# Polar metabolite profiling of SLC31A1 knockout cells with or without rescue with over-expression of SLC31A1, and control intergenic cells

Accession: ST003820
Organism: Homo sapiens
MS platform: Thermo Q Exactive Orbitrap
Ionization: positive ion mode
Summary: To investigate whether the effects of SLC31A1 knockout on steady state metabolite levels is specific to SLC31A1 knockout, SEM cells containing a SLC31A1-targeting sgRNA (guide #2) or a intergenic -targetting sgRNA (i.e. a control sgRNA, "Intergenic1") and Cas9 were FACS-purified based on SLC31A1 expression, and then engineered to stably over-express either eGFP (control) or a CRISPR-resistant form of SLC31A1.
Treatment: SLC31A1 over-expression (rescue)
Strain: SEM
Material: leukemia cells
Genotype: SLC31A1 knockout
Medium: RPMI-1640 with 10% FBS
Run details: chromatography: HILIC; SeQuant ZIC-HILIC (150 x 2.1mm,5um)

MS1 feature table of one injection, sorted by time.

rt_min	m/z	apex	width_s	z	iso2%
18.26	242.884	1.7e5	11	-	-
18.26	678.706	1.6e5	8	-	-
18.26	452.802	1.6e5	8	-	-
18.26	552.734	1.6e5	8	-	-
18.29	366.822	1.3e6	11	-	-
18.29	444.770	1.1e6	11	-	-
18.29	510.742	8.9e5	10	-	-
18.29	390.802	6.3e5	10	-	-
18.29	284.876	5.4e5	11	-	-
18.29	430.794	4.3e5	11	-	-
18.29	244.884	4.3e5	11	-	-
18.29	160.894	4.0e5	15	-	-
18.29	528.779	3.7e5	11	-	-
18.29	428.821	3.5e5	11	-	-
18.29	446.768	3.1e5	10	-	-
18.29	512.740	3.0e5	10	-	-
18.29	632.681	2.7e5	8	-	-
18.29	566.708	2.6e5	10	-	-
18.29	550.760	2.4e5	8	-	-
18.29	528.714	2.2e5	11	-	-
18.29	362.824	2.1e5	8	-	-
18.29	612.761	2.0e5	10	-	-
18.29	610.698	2.0e5	8	-	-
18.29	572.742	1.9e5	8	-	-
18.29	694.680	1.8e5	10	-	-
18.29	734.699	1.8e5	10	-	-
18.31	404.778	1.6e6	11	-	-
18.31	526.716	6.2e5	11	-	-
18.31	466.778	5.7e5	11	-	-
18.31	406.776	5.3e5	11	-	-
18.31	488.760	4.6e5	10	-	-
18.31	344.840	4.4e5	11	-	-
18.31	384.794	3.2e5	13	-	-
18.31	368.820	2.6e5	10	-	-
18.34	382.796	1.0e6	15	-	-
18.34	218.866	8.6e5	13	-	-
18.34	340.804	7.2e5	11	-	-
18.34	260.858	6.9e5	15	-	-
18.34	460.744	6.1e5	13	-	-
18.34	482.752	3.8e5	13	-	-
18.34	542.690	3.7e5	16	-	-
18.34	360.814	3.6e5	15	-	-
18.34	444.795	3.4e5	13	-	-
18.34	164.897	3.2e5	16	-	-
18.34	590.779	3.0e5	11	-	-
18.34	504.734	2.9e5	13	-	-
18.34	256.860	2.6e5	11	-	-
18.34	79.990	2.1e5	23	-	-
18.34	566.734	2.0e5	10	-	-
18.34	462.742	1.9e5	13	-	-
18.34	176.867	1.8e5	6	-	-
18.34	648.654	1.7e5	10	-	-
18.34	606.753	1.7e5	16	-	-
18.34	225.100	1.6e5	34	-	-
18.37	96.928	1.9e6	15	-	-
18.37	420.752	8.8e5	15	-	-
18.37	398.770	5.5e5	13	-	-
18.37	422.750	3.0e5	13	-	-
18.37	544.753	2.6e5	13	-	-
18.37	138.919	2.5e5	21	-	-
18.37	156.945	1.7e5	23	-	-
18.37	582.682	1.7e5	11	-	-
18.40	314.787	1.3e6	13	-	-
18.40	354.780	1.0e6	15	-	-
18.40	316.785	4.2e5	13	-	-
18.40	180.871	4.2e5	16	-	-
18.40	356.778	4.0e5	13	-	-
18.40	460.770	2.7e5	13	-	-
18.40	476.718	2.6e5	16	-	-
18.40	370.754	2.4e5	13	-	-
18.40	520.709	2.3e5	15	-	-
18.40	400.768	2.0e5	13	-	-
18.40	558.664	1.9e5	18	-	-
18.40	498.726	1.7e5	13	-	-
18.40	560.727	1.6e5	13	-	-
18.40	278.830	1.6e5	13	-	-
18.42	232.842	8.4e5	15	-	-
18.42	276.831	5.2e5	11	-	-
18.42	277.095	3.6e5	31	-	-
18.42	436.726	3.5e5	15	-	-
18.42	376.788	2.7e5	11	-	-
18.42	234.840	2.5e5	13	-	-
18.42	176.867	1.7e5	15	-	-
18.45	87.092	1.7e6	38	-	-
18.45	266.151	2.7e5	44	-	-
18.48	210.089	5.5e5	39	-	-
18.53	232.040	2.0e5	29	-	-
18.75	412.823	2.1e5	18	-	-
18.81	372.830	2.5e5	20	-	-
18.83	250.892	5.3e5	35	-	-
18.83	396.849	2.4e5	33	-	-
18.89	290.884	5.0e5	33	-	-
18.91	356.856	2.6e5	33	-	-
19.00	136.062	1.9e6	79	-	-
19.05	234.918	9.0e5	28	-	-
19.05	340.882	3.5e5	23	-	-
19.05	380.875	2.6e5	13	-	-
19.19	274.910	8.2e5	28	-	-
19.19	446.846	1.6e5	7	-	-
19.38	343.145	3.5e5	31	2	-
